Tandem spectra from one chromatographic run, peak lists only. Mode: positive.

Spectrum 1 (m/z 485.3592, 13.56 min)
485.357 100
483.311 5
483.250 4
458.014 7
430.375 6
425.345 6
411.489 3
403.240 4
365.009 4
362.961 5
352.801 4
327.084 4
317.846 3
313.263 7
282.210 3
231.111 9
226.964 5
190.892 4
119.009 23
104.993 14

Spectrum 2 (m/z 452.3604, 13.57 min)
452.363 100
450.353 5
450.319 5
450.287 7
413.000 8
357.144 7
329.062 10
311.162 11
295.091 4
218.919 5
181.119 7

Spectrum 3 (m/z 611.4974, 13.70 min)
611.501 100
609.666 7
609.497 21
609.421 8
609.358 14
609.200 5
608.731 9
608.681 12
608.420 36
541.854 6
539.600 7
520.611 5
504.880 5
480.492 7
474.175 7
472.989 5
383.380 8
371.334 6
350.187 6
331.267 5
283.256 6
282.314 10
263.154 9
248.174 5
205.125 5
182.128 7
125.932 6
117.095 7

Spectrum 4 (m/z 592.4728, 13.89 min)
592.469 100
590.483 13
590.277 3
589.557 12
589.447 3
578.450 11
577.440 37
577.341 5
576.440 59
576.392 6
575.506 3
562.413 3
549.423 3
549.374 3
548.397 5
543.890 3
532.409 3
523.421 3
354.866 3
310.307 4
227.112 4
217.148 6
216.144 5
202.121 14
175.104 3
132.051 3
129.100 3
91.997 4

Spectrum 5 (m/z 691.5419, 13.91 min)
691.548 100
689.767 2
689.668 4
689.542 15
689.482 7
689.430 4
688.792 3
688.607 5
688.565 8
688.477 3
687.575 6
676.529 4
648.396 5
613.304 2
560.500 3
494.331 2
453.792 2
416.286 5
415.280 14
369.249 3
353.797 3
352.900 2
314.278 4
218.923 4
191.902 3
142.935 3
102.074 5
99.081 4

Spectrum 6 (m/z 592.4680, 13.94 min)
592.471 100
590.453 8
589.436 3
589.392 5
589.312 4
578.443 4
577.447 11
576.437 54
576.234 3
574.498 3
565.471 3
549.424 4
548.410 4
533.416 5
523.684 3
322.139 4
310.968 3
295.110 3
258.892 7
217.145 10
203.125 6
202.123 21
188.109 8
179.002 4
174.093 4
142.936 5
128.954 3
121.104 4

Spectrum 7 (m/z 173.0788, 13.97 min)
173.077 100
130.060 13
128.064 5

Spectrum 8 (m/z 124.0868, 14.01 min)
124.087 100
74.941 3

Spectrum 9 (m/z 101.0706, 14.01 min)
101.071 100
83.081 5

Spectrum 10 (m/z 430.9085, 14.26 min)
429.380 11
429.308 17
429.272 10
426.933 8
423.994 9
412.374 12
387.085 6
381.227 5
363.168 9
362.926 24
298.973 10
294.937 8
289.208 8
231.063 10
226.949 100
200.025 8
177.094 10
163.109 8
158.962 13
101.071 9
90.979 11

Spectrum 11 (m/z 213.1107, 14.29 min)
213.110 100
197.081 9
128.993 13

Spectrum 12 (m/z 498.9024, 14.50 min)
452.908 6
450.840 7
430.922 16
429.106 6
388.867 5
362.932 14
355.760 8
323.181 7
320.860 6
298.972 5
298.029 10
295.876 7
294.940 5
292.949 6
252.880 8
245.914 7
244.846 10
233.036 5
230.984 6
226.955 100
216.938 10
185.888 6
184.892 10
176.975 3
161.023 5
158.965 16
158.933 10
90.974 37

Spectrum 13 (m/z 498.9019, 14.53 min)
497.245 6
496.327 9
496.303 9
491.811 6
439.235 4
416.973 5
370.044 6
366.989 5
362.944 22
325.121 6
306.907 6
298.975 10
296.966 5
294.941 10
270.978 6
264.111 6
261.079 8
245.846 6
227.954 9
226.952 100
202.902 5
184.887 5
162.999 6
162.051 8
158.966 27
156.017 7
90.977 19

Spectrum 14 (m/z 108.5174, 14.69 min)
106.015 57
105.014 51
100.010 48
98.012 35
97.948 22
97.009 100
89.007 31
88.004 28
87.004 31

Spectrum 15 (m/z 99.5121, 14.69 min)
98.007 21
97.009 100
89.002 8
88.004 30
87.004 5
78.999 8

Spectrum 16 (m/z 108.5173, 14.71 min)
106.022 12
99.947 8
99.018 17
98.012 100
97.865 12
97.008 61
96.010 32
95.012 11
89.007 28
88.003 24
87.004 25
77.021 13

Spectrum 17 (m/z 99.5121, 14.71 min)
98.007 6
97.010 100
96.008 9
89.006 4
88.004 33
87.005 8
78.999 8

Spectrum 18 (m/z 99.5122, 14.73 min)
98.007 13
97.010 97
96.009 79
92.948 4
90.948 5
89.002 5
88.004 38
87.004 100
79.001 10
77.998 18

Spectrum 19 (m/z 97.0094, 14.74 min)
95.014 32
93.012 12
89.886 14
88.953 9
87.108 5
87.003 100
86.007 48

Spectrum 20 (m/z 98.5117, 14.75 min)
97.009 11
96.009 88
95.012 11
88.006 6
87.004 100
86.007 10
78.000 5

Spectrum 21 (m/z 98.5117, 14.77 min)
97.009 8
96.009 85
95.011 9
90.947 6
87.003 100
86.006 5
77.998 6

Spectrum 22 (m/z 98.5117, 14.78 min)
97.009 5
96.009 70
95.011 10
90.947 4
88.005 3
87.004 100
86.005 9
77.998 8
77.002 3

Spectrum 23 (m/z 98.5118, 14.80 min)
97.010 5
96.009 100
90.948 5
87.004 89
86.006 5
82.996 4
77.998 11
77.001 4

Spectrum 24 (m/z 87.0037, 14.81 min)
86.952 8
86.410 8
86.093 9
86.005 100

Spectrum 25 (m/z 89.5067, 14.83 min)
87.004 100
86.007 11
77.999 8

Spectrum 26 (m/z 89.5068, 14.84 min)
87.004 100
86.006 11
77.998 8

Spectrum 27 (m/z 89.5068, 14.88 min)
87.004 100
86.006 11
77.998 8

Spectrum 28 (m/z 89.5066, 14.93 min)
87.004 100
86.006 9
77.999 6
77.000 4

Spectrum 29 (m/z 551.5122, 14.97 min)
549.695 9
545.958 14
541.504 8
540.456 10
540.022 8
539.507 49
539.003 41
538.501 100
537.992 19
537.492 12
537.003 18
535.818 8
527.989 10
527.488 12
526.990 78
526.511 9
526.005 11
518.505 10
517.494 8
506.092 8
503.096 12
500.578 8
474.795 8
446.356 9
411.880 13
371.307 9
133.967 14
121.969 7

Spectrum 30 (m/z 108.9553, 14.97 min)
105.013 8
100.943 5
99.948 37
99.014 6
97.009 9
96.009 48
95.011 10
90.947 21
87.004 100
86.006 11
77.999 11

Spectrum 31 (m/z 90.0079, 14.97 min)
88.091 3
88.023 13
87.092 3
87.033 3
87.004 100
86.007 13
78.997 4
78.002 5
76.998 5

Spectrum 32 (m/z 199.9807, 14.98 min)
195.966 28
177.980 10
177.956 87
176.971 54
174.980 11
169.105 12
159.967 23
159.943 15
158.962 70
157.974 20
154.962 15
153.954 48
146.963 23
145.941 12
136.952 26
135.945 50
131.973 22
128.951 85
126.958 20
124.969 17
118.942 28
115.954 12
114.970 100
112.978 16
97.021 11
90.947 34
81.066 10
79.055 11

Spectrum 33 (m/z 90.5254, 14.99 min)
88.024 38
87.005 100
86.920 7
86.007 18
79.022 15
78.001 10
76.934 7

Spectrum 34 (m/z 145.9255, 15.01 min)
143.975 14
141.012 5
133.965 10
131.964 5
130.008 12
128.952 9
126.961 10
124.016 12
123.963 33
122.018 19
121.965 100
120.038 10
116.978 8
114.971 21
113.967 13
104.007 15
102.968 12
100.969 11
98.974 10
98.954 16
90.949 19
84.959 44

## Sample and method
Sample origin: Mus musculus
Mass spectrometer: maXis
Preparation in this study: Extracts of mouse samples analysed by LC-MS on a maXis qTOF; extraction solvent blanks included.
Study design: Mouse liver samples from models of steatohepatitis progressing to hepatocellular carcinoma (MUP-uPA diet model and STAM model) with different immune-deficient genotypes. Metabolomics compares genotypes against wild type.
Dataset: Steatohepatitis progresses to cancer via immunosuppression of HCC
